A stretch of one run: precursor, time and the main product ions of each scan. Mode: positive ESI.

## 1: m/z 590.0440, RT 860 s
m_z <- c(415.1161, 469.0706, 516.2718, 492.4810)
h <- c(1.00, 0.83, 0.83, 0.79)

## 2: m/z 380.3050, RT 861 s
m_z <- c(89.0618, 109.1033, 303.1577, 149.0363, 95.0901, 107.0477, 205.0833, 237.1105, 242.0218, 266.1857)
h <- c(1.00, 0.81, 0.41, 0.37, 0.36, 0.36, 0.34, 0.34, 0.34, 0.34)

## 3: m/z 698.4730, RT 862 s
m_z <- c(698.4789, 416.3100, 680.6521, 681.5940, 318.2610, 287.2038, 64.9789, 312.2979, 401.2696, 691.8364, 296.2906, 625.3683, 680.6848, 540.3970, 269.2702, 443.2207, 175.1303, 168.0702)
h <- c(1.00, 0.25, 0.11, 0.09, 0.08, 0.08, 0.07, 0.07, 0.07, 0.07, 0.07, 0.07, 0.07, 0.06, 0.06, 0.06, 0.05, 0.05)

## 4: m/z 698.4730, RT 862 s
m_z <- c(365.4083, 657.5571, 107.9624, 369.0960, 420.3890, 639.3055, 254.0799, 680.6390, 680.6738, 457.3304, 474.9992, 615.9658, 395.2722, 638.5815, 662.6107, 662.6317)
h <- c(1.00, 0.85, 0.73, 0.73, 0.67, 0.64, 0.61, 0.61, 0.61, 0.58, 0.58, 0.58, 0.55, 0.55, 0.55, 0.55)

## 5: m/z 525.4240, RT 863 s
m_z <- c(137.1333, 315.3446, 133.0874, 435.9038, 177.1647, 325.2088, 327.1980, 353.1971, 137.0922, 465.3386)
h <- c(1.00, 0.97, 0.83, 0.83, 0.67, 0.67, 0.56, 0.56, 0.50, 0.50)

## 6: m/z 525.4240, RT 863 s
m_z <- c(525.4202, 335.1185, 177.1206, 165.0914, 268.2799, 303.1489, 298.2649, 267.0823)
h <- c(1.00, 0.21, 0.20, 0.18, 0.17, 0.15, 0.14, 0.13)

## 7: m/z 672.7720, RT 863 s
m_z <- c(672.7819, 459.2982, 321.1354, 520.4940, 520.0493, 509.4653, 555.5408, 571.3278, 588.3605, 589.4825, 100.1151, 413.2950, 460.2864, 586.9225, 637.4229, 190.0611)
h <- c(1.00, 0.12, 0.11, 0.11, 0.08, 0.06, 0.06, 0.06, 0.06, 0.06, 0.05, 0.05, 0.05, 0.05, 0.05, 0.05)

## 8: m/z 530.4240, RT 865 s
m_z <- c(99.0856, 369.1688, 530.4217, 448.3574, 503.3125, 339.2214, 385.1763, 514.2190, 347.1008, 307.1797, 389.2286)
h <- c(1.00, 0.64, 0.62, 0.55, 0.53, 0.51, 0.51, 0.49, 0.45, 0.43, 0.43)

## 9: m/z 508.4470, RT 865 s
m_z <- c(210.1488, 210.1588, 128.0683, 128.0797, 182.1501, 110.0584, 384.7411, 75.0643, 100.0771, 211.1521)
h <- c(1.00, 0.39, 0.21, 0.11, 0.07, 0.06, 0.05, 0.04, 0.04, 0.04)

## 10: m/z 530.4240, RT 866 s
m_z <- c(530.4232, 440.7213, 360.0198, 383.1841, 473.3027, 422.4240, 485.2411, 422.2544, 310.1087, 283.0427, 245.0695, 378.1866)
h <- c(1.00, 0.61, 0.47, 0.43, 0.42, 0.41, 0.39, 0.34, 0.28, 0.27, 0.26, 0.26)

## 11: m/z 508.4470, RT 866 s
m_z <- c(210.1511, 128.0724, 211.1581, 182.1541, 111.0431, 120.0386, 284.2625, 131.1133, 468.3791, 228.1653, 129.0523, 423.1633)
h <- c(1.00, 0.17, 0.16, 0.16, 0.14, 0.05, 0.05, 0.04, 0.04, 0.03, 0.03, 0.03)

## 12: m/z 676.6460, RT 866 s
m_z <- c(280.2613, 280.2724, 676.6487, 264.2724, 501.1331, 641.6321, 386.2525, 263.2342, 323.2322, 629.5723, 438.4441, 664.6787, 438.4270, 281.2541, 357.9735, 621.3828, 635.5168, 658.6674)
h <- c(1.00, 0.29, 0.27, 0.24, 0.23, 0.20, 0.17, 0.16, 0.16, 0.16, 0.14, 0.14, 0.13, 0.12, 0.12, 0.12, 0.12, 0.12)

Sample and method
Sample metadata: run type: blank
Title: CoverCrop RootExudates LCMS/MS DDA
